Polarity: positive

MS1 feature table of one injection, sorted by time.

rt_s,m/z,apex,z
1036,570.607,2.8e1,-
1036,493.456,2.1e1,-
1036,726.686,1.8e1,-
1036,393.298,1.7e1,-
1036,527.546,1.7e1,-
1036,136.028,1.4e1,-
1037,664.675,4.9e1,-
1037,637.644,4.1e1,-
1037,401.292,3.9e1,-
1037,623.629,3.9e1,-
1037,441.311,3.6e1,-
1037,498.508,2.6e1,-
1037,371.278,2.2e1,-
1037,420.327,1.4e1,-
1037,524.517,4.1e1,-
1037,765.549,4.1e1,-
1037,690.684,4.0e1,-
1037,574.530,3.9e1,-
1037,617.580,3.8e1,-
1037,575.536,3.3e1,-
1037,525.518,2.7e1,-
1037,621.433,1.8e1,-
1037,517.452,1.6e1,-
1038,602.560,5.2e1,-
1038,686.655,4.2e1,-
1038,623.639,3.6e1,-
1038,600.536,3.6e1,-
1038,577.547,3.4e1,-
1038,546.499,3.3e1,-
1038,521.482,2.9e1,-
1038,545.465,2.7e1,-
1038,415.305,2.2e1,-
1038,158.972,2.0e1,-
1038,548.522,5.0e1,-
1038,510.508,4.1e1,-
1038,537.518,4.0e1,-
1038,547.498,3.2e1,-
1038,776.556,2.6e1,-
1038,557.472,2.3e1,-
1038,597.620,2.2e1,-
1038,478.444,2.1e1,-
1038,112.090,2.1e1,-
1038,746.576,1.8e1,-
1038,715.609,1.7e1,-
1039,596.609,6.2e1,-
1039,443.341,4.4e1,-
1039,628.579,4.2e1,-
1039,520.490,3.4e1,-
1039,585.513,2.7e1,-
1039,675.670,2.5e1,-
1039,681.731,1.6e1,-
1039,588.558,4.9e1,-
1039,401.298,3.7e1,1
1039,518.466,2.3e1,-
1039,102.095,2.0e1,-
1039,692.518,1.9e1,-
1040,540.555,5.1e1,-
1040,607.608,3.9e1,-
1040,642.595,3.6e1,-
1040,579.575,3.3e1,-
1040,573.521,3.3e1,-
1040,560.511,3.0e1,-
1040,719.552,2.9e1,-
1040,273.168,2.2e1,-
1040,506.454,2.1e1,-
1040,505.450,1.9e1,-
1040,533.375,1.5e1,-
1040,555.463,1.4e1,-
1040,147.936,1.3e1,-
1040,562.530,5.5e1,-
1040,633.611,4.5e1,-
1040,619.604,3.5e1,-
1040,532.500,2.5e1,-
1040,735.549,1.7e1,-
1040,501.389,1.5e1,-
1041,630.594,5.2e1,-
1041,688.657,4.2e1,-
1041,700.668,3.5e1,-
1041,553.552,2.8e1,-
1041,419.325,2.6e1,-
1041,542.576,2.6e1,-
1041,679.684,2.4e1,-
1041,568.585,6.1e1,-
1041,662.658,6.0e1,-
1041,595.608,4.5e1,-
1041,522.501,3.9e1,-
1041,603.563,3.7e1,-
1041,747.562,2.7e1,-
1041,555.576,2.2e1,-
1042,644.605,4.5e1,-
1042,536.513,4.5e1,-
1042,560.520,4.3e1,-
1042,565.557,3.8e1,-
1042,571.494,2.9e1,-
1042,129.992,2.1e1,-
1042,675.494,1.2e1,-
1042,413.278,3.9e1,-
1042,599.540,3.0e1,-
1042,391.290,2.0e1,-
1042,528.556,1.7e1,-
